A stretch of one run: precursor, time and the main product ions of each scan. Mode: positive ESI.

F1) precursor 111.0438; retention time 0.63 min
mass/charge:
111.044, 83.048
RA:
100, 8

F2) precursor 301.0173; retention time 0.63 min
mass/charge:
221.058, 186.088, 299.147, 283.172, 219.039, 222.062, 223.054, 137.019, 174.022, 201.056, 205.044, 194.053, 112.076, 159.052, 299.105, 184.070, 187.087, 124.058
RA:
100, 40, 13, 13, 8, 8, 8, 5, 5, 5, 5, 5, 5, 4, 4, 4, 4, 4

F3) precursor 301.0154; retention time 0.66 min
mass/charge:
221.057, 301.013, 186.086, 185.084, 223.059, 222.064, 219.046, 184.075, 204.029, 169.062, 167.066, 168.052, 236.132, 281.073, 283.166, 299.116, 164.039, 295.103
RA:
100, 38, 28, 20, 17, 15, 13, 12, 11, 10, 9, 8, 7, 7, 7, 7, 7, 7

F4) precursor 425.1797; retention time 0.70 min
mass/charge:
425.176, 225.108, 251.074, 265.091, 207.064, 197.041, 351.704, 153.029, 397.132, 292.134, 223.024, 115.048, 185.078, 193.048, 221.065, 305.106, 136.074, 152.069
RA:
100, 20, 17, 12, 12, 11, 10, 9, 9, 9, 9, 8, 8, 8, 8, 8, 8, 8

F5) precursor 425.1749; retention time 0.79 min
mass/charge:
425.178, 243.095, 253.105, 278.124, 330.069, 98.999, 259.085, 154.941, 211.091, 403.661, 405.184, 357.106, 184.108, 223.111, 257.085, 283.025, 364.651, 423.457
RA:
100, 11, 8, 8, 8, 7, 7, 6, 6, 6, 6, 6, 6, 6, 6, 6, 6, 6

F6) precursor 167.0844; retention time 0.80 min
mass/charge:
153.032, 151.039, 162.002, 97.065, 121.082, 119.034, 85.066, 149.027, 118.046, 164.011, 84.961, 122.011, 107.084, 141.047, 144.003, 83.045, 81.067, 98.012
RA:
100, 90, 87, 85, 71, 67, 62, 58, 56, 56, 54, 52, 50, 48, 48, 44, 42, 42

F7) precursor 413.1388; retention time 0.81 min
mass/charge:
413.143, 282.090, 209.073, 282.137, 205.040, 395.250, 235.084, 200.963, 255.066, 340.800, 251.011, 252.159, 375.101, 223.085, 277.098, 143.076, 184.068, 187.069
RA:
100, 15, 14, 14, 12, 11, 11, 10, 10, 9, 9, 9, 9, 8, 8, 8, 8, 8

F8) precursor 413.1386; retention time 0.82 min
mass/charge:
413.144, 282.144, 222.086, 225.107, 255.124, 99.007, 251.074, 259.107, 273.077, 335.076, 323.140, 183.119, 185.037, 253.109, 383.108, 253.010, 311.041, 337.080
RA:
100, 13, 8, 7, 7, 7, 7, 7, 7, 7, 6, 6, 6, 6, 6, 6, 6, 6

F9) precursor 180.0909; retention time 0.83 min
mass/charge:
180.089, 171.082, 143.107, 162.086, 152.015, 125.092, 173.028, 112.029, 135.079, 118.042, 141.024, 119.079, 111.040
RA:
100, 74, 39, 33, 31, 30, 30, 28, 26, 22, 21, 19, 15

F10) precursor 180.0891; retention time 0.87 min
mass/charge:
171.085, 180.088, 152.058, 108.087, 91.030, 136.004, 144.059, 165.061, 153.090, 155.036, 118.045, 162.055, 107.046, 133.012, 142.104, 119.086, 141.014
RA:
100, 24, 24, 12, 11, 11, 11, 10, 9, 9, 8, 8, 7, 7, 7, 5, 5

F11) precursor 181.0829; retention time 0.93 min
mass/charge:
181.081, 168.035, 118.048, 123.042, 142.035, 154.952, 95.053, 165.036, 177.049, 159.069, 129.068, 75.032, 171.085, 133.032, 165.088, 137.095, 159.969, 84.957
RA:
100, 21, 18, 12, 12, 10, 10, 10, 9, 9, 8, 8, 8, 7, 7, 7, 7, 6

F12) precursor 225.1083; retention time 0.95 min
mass/charge:
225.108, 194.076, 108.050, 181.105, 207.108, 80.052, 125.037, 148.085, 133.098, 105.047, 174.071, 152.069, 199.055, 167.106, 209.149, 216.996, 111.083, 194.046
RA:
100, 11, 9, 9, 9, 9, 8, 8, 7, 7, 7, 6, 6, 6, 6, 6, 6, 6

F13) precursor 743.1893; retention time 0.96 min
mass/charge:
383.096, 384.099, 425.179, 221.038, 641.256, 377.160, 527.149, 141.050, 350.067, 353.138, 445.149, 472.692, 545.081, 185.040, 305.002, 425.137, 500.164, 591.072
RA:
100, 29, 12, 8, 4, 4, 4, 4, 4, 4, 4, 4, 4, 3, 3, 3, 3, 3

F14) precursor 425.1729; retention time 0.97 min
mass/charge:
139.040, 267.128, 225.115, 181.082, 265.141, 251.119, 112.991, 291.083, 301.086, 213.110, 261.152, 311.244, 133.046, 227.129, 291.053, 234.100, 252.120, 423.243
RA:
100, 92, 79, 64, 62, 55, 53, 51, 47, 41, 41, 38, 36, 36, 36, 34, 34, 34

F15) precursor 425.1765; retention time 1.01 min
mass/charge:
425.177, 225.108, 265.140, 251.091, 253.110, 423.191, 145.042, 199.026, 219.025, 341.128, 291.082, 135.046, 268.116, 238.087, 269.134, 85.027, 181.086, 183.108
RA:
100, 20, 13, 12, 8, 7, 7, 7, 7, 7, 6, 6, 6, 6, 6, 5, 5, 5

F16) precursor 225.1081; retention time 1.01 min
mass/charge:
225.110, 145.069, 175.115, 212.087, 222.065, 140.048, 207.093, 223.135, 91.053, 124.051, 127.109, 133.046, 128.030, 111.077, 130.044, 186.088, 220.093, 85.054
RA:
100, 13, 11, 10, 10, 10, 9, 9, 9, 9, 8, 8, 8, 8, 8, 8, 8, 7

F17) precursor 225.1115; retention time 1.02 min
mass/charge:
225.109, 151.079, 170.078, 193.045, 95.082, 108.087, 114.090, 151.061, 136.083, 207.087, 180.036, 161.085, 165.055, 188.107, 194.040, 209.108, 156.058, 91.054
RA:
100, 12, 10, 10, 8, 8, 8, 8, 8, 8, 7, 7, 7, 7, 7, 7, 6, 6

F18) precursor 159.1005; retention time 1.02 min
mass/charge:
141.090, 97.063, 99.077, 106.989, 145.090, 146.961, 140.040, 118.084, 142.043, 145.019, 123.074, 115.952, 113.060, 126.004
RA:
100, 34, 17, 15, 10, 9, 8, 8, 8, 5, 5, 5, 4, 4

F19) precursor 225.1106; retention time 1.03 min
mass/charge:
225.111, 139.075, 175.026, 208.101, 105.044, 135.079, 169.077, 111.980, 178.093, 188.067, 99.046, 127.073, 149.096, 160.119, 166.055, 191.145, 165.912, 110.068
RA:
100, 10, 8, 8, 7, 7, 7, 7, 7, 7, 6, 6, 6, 6, 6, 6, 6, 5

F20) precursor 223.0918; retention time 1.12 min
mass/charge:
223.094, 95.086, 151.074, 131.032, 169.116, 176.118, 207.095, 198.974, 188.968, 169.001, 84.047, 126.035, 143.997, 145.101, 137.097, 133.087, 188.077, 197.046
RA:
100, 11, 8, 8, 8, 7, 7, 7, 7, 6, 6, 6, 6, 6, 5, 5, 5, 5

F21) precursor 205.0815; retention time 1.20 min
mass/charge:
205.083, 147.042, 123.078, 144.020, 168.040, 189.130, 195.043, 169.044, 187.096, 188.099, 81.072, 150.067, 151.079, 188.074, 159.989, 175.059, 148.044, 187.975
RA:
100, 18, 17, 11, 10, 10, 9, 9, 9, 9, 8, 8, 7, 7, 7, 7, 6, 6

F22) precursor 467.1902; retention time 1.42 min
mass/charge:
467.189, 265.105, 223.095, 351.136, 269.142, 359.113, 313.043, 307.104, 441.359, 181.059, 439.077, 465.169, 329.787, 267.137, 377.075, 193.066, 224.095, 266.146
RA:
100, 17, 11, 11, 10, 10, 9, 9, 9, 8, 8, 8, 8, 7, 7, 7, 7, 7

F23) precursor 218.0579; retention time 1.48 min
mass/charge:
183.100, 144.079, 155.107, 165.082, 201.107, 141.085, 99.043, 185.112, 205.066, 153.030, 174.026, 113.090, 175.108, 123.115, 125.060, 200.108, 195.961, 198.011
RA:
100, 23, 17, 17, 15, 14, 11, 11, 11, 9, 9, 8, 8, 7, 7, 6, 6, 6

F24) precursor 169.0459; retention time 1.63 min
mass/charge:
169.048, 141.054, 111.005, 109.026, 126.032, 125.061, 81.034, 145.050, 127.077, 124.016, 151.017, 153.087, 151.049, 138.018, 85.023, 82.036, 150.054, 123.039
RA:
100, 63, 12, 12, 12, 6, 5, 4, 3, 3, 3, 3, 3, 3, 3, 2, 2, 2

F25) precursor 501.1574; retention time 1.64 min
mass/charge:
501.161, 137.059, 369.118, 203.045, 311.106, 181.053, 265.052, 372.210, 315.096, 342.132, 422.908, 193.109, 223.003, 226.102, 217.058, 317.088, 273.034, 354.122
RA:
100, 21, 12, 11, 10, 10, 9, 9, 8, 8, 8, 8, 7, 7, 7, 7, 7, 7

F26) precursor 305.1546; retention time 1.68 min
mass/charge:
305.157, 137.060, 138.062, 228.076, 143.002, 260.072, 284.017, 122.022, 225.027, 290.097, 122.035, 211.072, 269.073, 269.132, 265.079, 137.019, 216.108, 158.916
RA:
100, 19, 2, 1, 1, 1, 1, 1, 1, 1, 1, 1, 1, 1, 1, 1, 1, 1

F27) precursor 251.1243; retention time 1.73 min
mass/charge:
251.123, 159.080, 229.029, 170.123, 123.043, 249.073, 230.056, 137.096, 98.977, 191.022, 173.037, 197.121, 234.081, 229.051, 136.991
RA:
100, 9, 8, 8, 7, 6, 6, 5, 5, 5, 5, 5, 5, 4, 4

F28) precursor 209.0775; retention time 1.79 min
mass/charge:
209.080, 177.057, 153.091, 113.034, 132.924, 143.110, 191.147, 133.070, 163.032, 99.046, 118.048, 151.075, 95.045, 151.111, 167.067, 163.113, 163.071, 169.117
RA:
100, 12, 10, 7, 7, 6, 6, 6, 6, 5, 5, 5, 4, 4, 4, 4, 3, 3

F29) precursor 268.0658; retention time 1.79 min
mass/charge:
249.060, 204.030, 96.058, 251.092, 177.003, 204.128, 231.102, 151.038, 179.075, 109.063, 124.993, 216.046, 211.040, 251.148, 124.038, 257.008, 98.972, 167.142
RA:
100, 86, 79, 79, 70, 67, 67, 63, 63, 60, 60, 60, 58, 58, 56, 56, 53, 53

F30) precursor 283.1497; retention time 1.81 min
mass/charge:
283.153, 158.999, 188.070, 272.053, 175.027, 180.102, 209.120, 147.078, 132.057, 197.090, 236.082, 230.035, 127.038, 200.070, 273.121, 236.144, 151.042, 225.112
RA:
100, 10, 9, 9, 8, 8, 8, 8, 7, 7, 7, 7, 7, 7, 7, 6, 6, 6

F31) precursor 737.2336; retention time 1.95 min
mass/charge:
498.149, 498.651, 185.081, 499.151, 517.121, 259.065, 501.162, 499.668, 351.098, 209.077, 124.993, 268.072, 403.083, 366.135, 316.090, 317.121, 337.058, 219.013
RA:
100, 69, 41, 20, 14, 13, 12, 12, 7, 6, 6, 6, 6, 5, 5, 5, 5, 5

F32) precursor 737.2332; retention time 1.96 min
mass/charge:
498.151, 498.650, 185.080, 499.158, 501.164, 517.123, 351.105, 268.071, 170.060, 502.155, 535.128, 518.133, 403.094, 406.138, 397.146, 133.050, 500.156, 445.085
RA:
100, 75, 55, 26, 24, 22, 20, 19, 18, 18, 16, 10, 10, 8, 7, 7, 6, 6

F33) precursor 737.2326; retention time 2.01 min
mass/charge:
498.150, 498.652, 185.081, 499.151, 268.068, 517.128, 501.155, 351.101, 259.062, 500.154, 313.061, 403.082, 176.097, 406.111, 453.139, 487.110, 518.128, 115.040
RA:
100, 46, 25, 21, 14, 9, 8, 6, 4, 4, 4, 4, 3, 3, 3, 3, 3, 3

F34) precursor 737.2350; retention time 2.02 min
mass/charge:
498.150, 499.152, 185.079, 517.121, 535.141, 351.099, 501.160, 403.093, 499.656, 498.241, 186.082, 518.130, 259.066, 268.068, 432.131, 170.062, 333.054, 373.148
RA:
100, 25, 25, 12, 8, 8, 7, 7, 6, 5, 5, 5, 5, 4, 4, 4, 3, 3

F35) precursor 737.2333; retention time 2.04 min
mass/charge:
498.149, 499.149, 498.657, 501.154, 185.081, 351.102, 535.146, 201.006, 517.110, 406.110, 536.126, 313.059, 225.139, 235.062, 487.200, 502.161, 124.990, 256.118
RA:
100, 27, 26, 16, 14, 6, 6, 5, 4, 4, 4, 3, 3, 3, 3, 3, 3, 3

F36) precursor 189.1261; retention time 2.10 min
mass/charge:
189.127, 171.114, 145.099, 161.048, 125.094, 147.117, 124.081, 162.990, 107.084, 152.079, 156.097, 167.968, 171.007, 161.096, 119.083, 131.084, 149.062, 85.024
RA:
100, 11, 9, 8, 8, 7, 6, 6, 6, 5, 5, 5, 4, 4, 4, 4, 4, 3

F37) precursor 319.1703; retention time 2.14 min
mass/charge:
319.172, 259.150, 240.092, 211.102, 271.111, 296.147, 81.068, 317.197, 267.154, 229.075, 302.032, 245.054, 220.065, 263.102, 265.182, 123.074, 134.057, 145.099
RA:
100, 9, 8, 7, 7, 7, 7, 7, 7, 7, 7, 6, 6, 6, 6, 6, 6, 6

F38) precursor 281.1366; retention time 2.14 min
mass/charge:
281.135, 265.146, 263.114, 245.096, 202.065, 223.098, 139.052, 269.055, 147.984, 207.103, 125.058, 150.087, 171.077, 187.074, 169.069, 181.015, 199.074, 157.105
RA:
100, 10, 9, 9, 8, 8, 8, 8, 8, 7, 7, 7, 7, 7, 6, 6, 6, 6

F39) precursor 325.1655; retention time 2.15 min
mass/charge:
325.164, 323.160, 209.081, 252.090, 123.043, 162.063, 212.043, 235.171, 308.153, 267.122, 222.170, 289.217, 159.016, 281.120, 251.126, 150.971, 177.001, 182.117
RA:
100, 38, 19, 13, 10, 10, 10, 10, 10, 10, 10, 10, 9, 9, 9, 8, 8, 8

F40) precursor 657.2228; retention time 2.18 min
mass/charge:
271.030, 156.010, 272.035, 273.029, 269.129, 158.008, 116.028, 225.143, 409.182, 208.142, 157.011, 341.194, 91.052, 579.690, 410.188, 449.271, 83.049, 207.137
RA:
100, 32, 12, 9, 7, 6, 6, 5, 5, 5, 4, 4, 4, 3, 3, 2, 2, 2

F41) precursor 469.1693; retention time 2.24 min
mass/charge:
469.168, 283.150, 267.156, 243.089, 137.057, 467.246, 139.039, 309.127, 259.089, 203.074, 211.091, 279.126, 281.134, 289.111, 438.697, 450.159, 267.181, 223.078
RA:
100, 32, 31, 29, 28, 23, 22, 19, 19, 17, 17, 17, 17, 16, 15, 14, 14, 13

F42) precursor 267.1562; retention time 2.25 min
mass/charge:
267.154, 209.113, 133.090, 218.117, 231.140, 181.053, 189.012, 99.042, 249.115, 151.034, 168.995, 183.107, 232.105, 139.049, 159.075, 191.096, 139.074, 230.060
RA:
100, 12, 8, 8, 7, 7, 7, 6, 6, 6, 6, 6, 6, 5, 5, 5, 5, 5

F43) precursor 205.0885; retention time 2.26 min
mass/charge:
205.092, 187.108, 183.074, 161.062, 163.109, 203.091, 187.056, 192.019, 140.030, 162.097, 165.126, 171.032, 163.034, 181.035, 125.094, 91.053, 161.094
RA:
100, 17, 17, 16, 10, 9, 8, 7, 7, 7, 6, 6, 6, 6, 6, 5, 5

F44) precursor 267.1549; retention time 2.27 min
mass/charge:
267.158, 249.115, 239.128, 169.056, 239.069, 157.068, 167.190, 255.098, 143.054, 215.083, 250.098, 95.079, 103.056, 173.093, 187.092, 109.063, 155.037, 186.089
RA:
100, 7, 7, 5, 5, 5, 5, 5, 4, 4, 4, 4, 4, 4, 4, 4, 4, 4

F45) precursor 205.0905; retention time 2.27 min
mass/charge:
205.092, 183.081, 160.075, 161.067, 163.026, 175.091, 85.063, 183.968, 162.993, 181.059, 123.078, 152.992, 135.037, 170.090, 177.096, 177.058
RA:
100, 14, 11, 10, 10, 8, 7, 7, 6, 6, 6, 6, 6, 5, 5, 5

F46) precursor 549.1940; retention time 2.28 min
mass/charge:
549.197, 181.050, 281.133, 546.683, 219.067, 387.146, 283.151, 207.136, 267.156, 249.112, 319.070, 418.189, 274.131, 477.184, 223.153, 309.154, 411.141, 223.124
RA:
100, 21, 20, 17, 15, 14, 14, 12, 11, 10, 10, 10, 9, 9, 9, 9, 9, 8

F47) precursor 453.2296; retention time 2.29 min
mass/charge:
453.227, 435.219, 181.051, 451.210, 181.085, 287.112, 265.101, 209.161, 265.137, 251.128, 283.158, 289.111, 240.096, 241.162, 124.036, 365.205, 160.117, 179.071
RA:
100, 28, 16, 13, 11, 11, 11, 10, 10, 9, 9, 9, 9, 9, 8, 8, 7, 7

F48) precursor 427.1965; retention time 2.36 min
mass/charge:
265.143, 184.073, 266.151, 175.073, 425.212, 193.086, 199.112, 425.193, 247.140, 217.125, 173.131, 147.079, 111.044, 418.197, 132.041, 275.106, 221.120, 163.091
RA:
100, 32, 15, 10, 10, 8, 7, 7, 5, 4, 4, 4, 4, 3, 3, 3, 3, 3

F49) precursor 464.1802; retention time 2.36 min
mass/charge:
265.142, 464.180, 133.048, 149.059, 245.116, 339.109, 263.124, 303.088, 266.149, 187.111, 247.130, 87.041, 449.182, 173.059, 203.070, 131.046, 283.169, 201.126
RA:
100, 66, 47, 45, 36, 24, 23, 19, 19, 18, 16, 16, 16, 16, 15, 14, 13, 12

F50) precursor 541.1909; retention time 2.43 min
mass/charge:
541.188, 539.180, 283.152, 163.073, 181.049, 267.156, 295.154, 359.153, 479.186, 265.147, 297.162, 185.041, 297.137, 311.146, 193.083, 206.066, 237.030, 224.084
RA:
100, 49, 20, 13, 13, 12, 12, 10, 9, 8, 8, 8, 7, 7, 6, 6, 6, 6

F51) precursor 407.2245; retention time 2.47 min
mass/charge:
407.223, 371.107, 95.087, 231.112, 249.120, 313.142, 247.159, 176.104, 398.147, 293.047, 311.150, 325.112, 167.070, 274.054, 110.029, 404.662, 405.216, 165.126
RA:
100, 4, 4, 3, 3, 3, 3, 2, 2, 2, 2, 2, 2, 2, 2, 2, 2, 2

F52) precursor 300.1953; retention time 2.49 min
mass/charge:
300.195, 193.139, 267.090, 159.064, 102.088, 219.127, 283.169, 253.129, 123.076, 177.052, 123.113, 181.052, 239.127, 265.148, 127.078, 105.067, 121.062, 177.069
RA:
100, 70, 21, 17, 15, 15, 15, 13, 13, 12, 10, 10, 10, 10, 10, 10, 10, 10

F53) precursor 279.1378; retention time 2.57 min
mass/charge:
279.135, 211.074, 225.089, 267.084, 237.090, 107.047, 258.085, 199.075, 212.079, 208.070, 226.093, 165.069, 159.077, 115.055, 204.071, 249.089, 133.069, 145.064
RA:
100, 83, 48, 31, 31, 18, 14, 12, 11, 11, 11, 10, 10, 9, 8, 8, 8, 8

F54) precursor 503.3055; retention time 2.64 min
mass/charge:
133.085, 89.059, 503.302, 177.110, 221.139, 501.264, 87.045, 265.167, 371.211, 500.196, 357.128, 90.064, 414.157, 501.204, 415.206, 231.175, 320.120, 308.166
RA:
100, 90, 82, 44, 21, 12, 11, 9, 9, 9, 8, 8, 8, 7, 7, 7, 7, 7

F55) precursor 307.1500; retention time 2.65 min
mass/charge:
307.149, 127.039, 305.136, 145.049, 249.107, 103.037, 208.105, 109.101, 167.030, 229.075, 95.088, 297.093, 294.089, 122.017, 274.076, 290.174, 227.140, 137.093
RA:
100, 12, 11, 10, 8, 7, 6, 6, 6, 6, 5, 5, 5, 5, 5, 5, 5, 5

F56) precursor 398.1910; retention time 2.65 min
mass/charge:
266.151, 248.140, 267.150, 150.067, 398.190, 249.141, 266.113, 255.097, 209.141, 276.086, 322.126, 333.167, 303.123, 139.035, 147.095, 210.070, 237.114, 89.060
RA:
100, 22, 14, 14, 13, 10, 5, 5, 4, 4, 4, 4, 4, 4, 4, 4, 3, 3

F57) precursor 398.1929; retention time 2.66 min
mass/charge:
266.148, 248.140, 267.149, 249.147, 150.064, 237.080, 396.205, 99.080, 396.160, 81.035, 268.103, 251.128, 388.695, 249.077, 89.058, 266.188, 331.099, 251.160
RA:
100, 17, 13, 10, 9, 8, 8, 7, 6, 6, 5, 5, 5, 5, 5, 5, 5, 5

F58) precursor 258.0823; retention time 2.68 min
mass/charge:
258.083, 193.137, 212.129, 182.103, 221.207, 163.038, 109.064, 125.060, 176.023, 177.061, 197.084, 107.084, 222.223, 164.046, 256.127, 164.019, 165.087, 168.048
RA:
100, 16, 12, 11, 10, 9, 9, 9, 9, 9, 9, 8, 8, 8, 8, 8, 8, 8

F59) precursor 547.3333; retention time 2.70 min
mass/charge:
547.335, 133.084, 89.059, 177.110, 545.200, 221.139, 267.157, 364.158, 265.164, 327.202, 307.149, 309.188, 175.098, 305.141, 283.176, 503.314, 319.109, 353.213
RA:
100, 97, 47, 36, 25, 23, 18, 16, 12, 10, 10, 10, 8, 8, 7, 7, 6, 6

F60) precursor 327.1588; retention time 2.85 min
mass/charge:
137.060, 163.075, 325.158, 325.197, 133.084, 138.062, 179.104, 131.047, 133.065, 89.058, 139.073, 295.131, 297.098, 111.073, 307.198, 309.202, 194.140, 261.096
RA:
100, 39, 28, 28, 19, 15, 13, 13, 13, 11, 11, 11, 11, 11, 11, 11, 9, 9

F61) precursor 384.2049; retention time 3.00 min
mass/charge:
384.204, 89.060, 90.063, 382.190, 149.096, 381.699, 166.087, 205.130, 133.102, 303.156, 197.108, 192.092, 199.089, 290.129, 107.050, 120.090, 234.065, 247.137
RA:
100, 6, 4, 4, 3, 3, 3, 3, 3, 3, 3, 2, 2, 2, 2, 2, 2, 2

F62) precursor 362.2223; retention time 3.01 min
mass/charge:
89.059, 133.088, 177.113, 155.099, 80.054, 124.080, 199.121, 102.064, 291.198, 327.200, 362.224, 168.107, 194.084, 99.042, 332.201, 261.078, 111.074, 151.042
RA:
100, 35, 27, 25, 21, 20, 19, 17, 15, 14, 13, 13, 12, 11, 10, 10, 9, 9

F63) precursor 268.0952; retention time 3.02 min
mass/charge:
249.148, 184.070, 191.107, 163.106, 189.124, 209.104, 233.125, 192.089, 216.049, 257.130, 171.145, 138.105, 151.072, 195.046, 149.093, 107.044, 109.073, 113.023
RA:
100, 85, 67, 64, 60, 57, 52, 51, 45, 45, 44, 43, 43, 43, 40, 36, 36, 36

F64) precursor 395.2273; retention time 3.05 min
mass/charge:
166.088, 89.058, 133.085, 210.114, 177.110, 262.152, 188.103, 393.193, 393.220, 232.130, 221.144, 199.128, 160.049, 87.045, 185.044, 203.143, 167.068, 375.149
RA:
100, 100, 80, 47, 42, 41, 36, 36, 31, 26, 20, 15, 13, 13, 12, 12, 11, 11

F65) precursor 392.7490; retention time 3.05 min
mass/charge:
89.058, 177.111, 133.086, 262.155, 144.078, 391.204, 166.086, 155.098, 199.125, 188.105, 221.137, 167.076, 377.212, 375.210, 90.062, 119.084, 263.159, 178.063
RA:
100, 84, 80, 58, 41, 36, 28, 26, 24, 22, 20, 19, 18, 14, 14, 14, 13, 13

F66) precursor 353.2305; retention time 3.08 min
mass/charge:
353.227, 351.176, 351.213, 335.218, 267.089, 147.082, 99.046, 203.109, 128.100, 282.104, 293.173, 292.222, 315.199, 191.111, 178.074, 102.069, 149.094, 338.009
RA:
100, 34, 21, 12, 5, 5, 4, 3, 3, 3, 3, 3, 3, 3, 2, 2, 2, 2

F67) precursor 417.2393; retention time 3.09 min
mass/charge:
133.085, 86.096, 256.164, 89.058, 143.116, 177.109, 166.090, 284.161, 210.112, 199.123, 257.168, 167.066, 144.076, 232.130, 155.095, 221.143, 171.115, 233.123
RA:
100, 62, 58, 46, 41, 39, 38, 36, 23, 21, 19, 16, 16, 16, 13, 13, 13, 12

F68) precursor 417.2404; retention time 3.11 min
mass/charge:
133.085, 89.059, 86.097, 188.103, 144.077, 166.088, 256.165, 177.111, 155.098, 167.071, 284.164, 254.142, 221.137, 232.129, 417.241, 90.061, 181.050, 210.116
RA:
100, 59, 55, 42, 38, 35, 26, 25, 23, 17, 16, 15, 14, 12, 11, 10, 9, 9

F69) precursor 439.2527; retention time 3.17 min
mass/charge:
133.084, 89.057, 144.076, 166.091, 437.246, 188.104, 177.108, 155.098, 221.135, 199.125, 309.181, 167.070, 254.141, 178.110, 276.156, 437.169, 210.113, 232.131
RA:
100, 88, 80, 47, 46, 41, 27, 22, 21, 15, 14, 13, 12, 11, 11, 11, 11, 10

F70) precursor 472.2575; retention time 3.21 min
mass/charge:
472.256, 469.249, 469.742, 89.059, 470.242, 461.263, 144.073, 188.102, 133.083, 177.107, 166.094, 461.785, 253.040, 153.093, 255.147, 233.070, 323.169, 431.169
RA:
100, 14, 11, 9, 7, 6, 5, 4, 3, 3, 3, 2, 2, 2, 2, 2, 2, 2

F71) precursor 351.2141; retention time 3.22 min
mass/charge:
351.214, 235.095, 349.192, 291.157, 333.201, 293.170, 210.094, 349.161, 121.100, 141.083, 195.109, 277.122, 191.115, 209.101, 95.050, 122.999, 327.097, 340.778
RA:
100, 11, 5, 4, 3, 3, 3, 3, 2, 2, 2, 2, 2, 2, 2, 2, 2, 2

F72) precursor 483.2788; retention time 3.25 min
mass/charge:
166.089, 89.059, 133.085, 144.074, 188.103, 210.118, 232.128, 177.112, 221.138, 481.254, 87.044, 178.113, 283.179, 230.153, 267.156, 90.061, 243.140, 369.207
RA:
100, 85, 55, 53, 39, 37, 35, 34, 31, 27, 16, 15, 12, 10, 9, 9, 9, 8

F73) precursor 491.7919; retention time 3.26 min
mass/charge:
133.086, 483.279, 89.057, 210.118, 188.104, 489.224, 166.089, 177.111, 144.076, 483.786, 232.135, 317.105, 131.054, 489.270, 472.286, 461.262, 439.255, 291.849
RA:
100, 66, 62, 54, 41, 40, 35, 32, 31, 20, 20, 19, 19, 18, 17, 17, 16, 16

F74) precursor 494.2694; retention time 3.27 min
mass/charge:
494.272, 188.104, 166.089, 491.263, 491.781, 210.114, 276.160, 144.076, 492.255, 89.061, 133.087, 351.177, 483.777, 267.164, 277.135, 483.730, 225.078, 476.240
RA:
100, 21, 17, 11, 10, 10, 9, 9, 9, 8, 7, 6, 5, 5, 5, 4, 4, 4
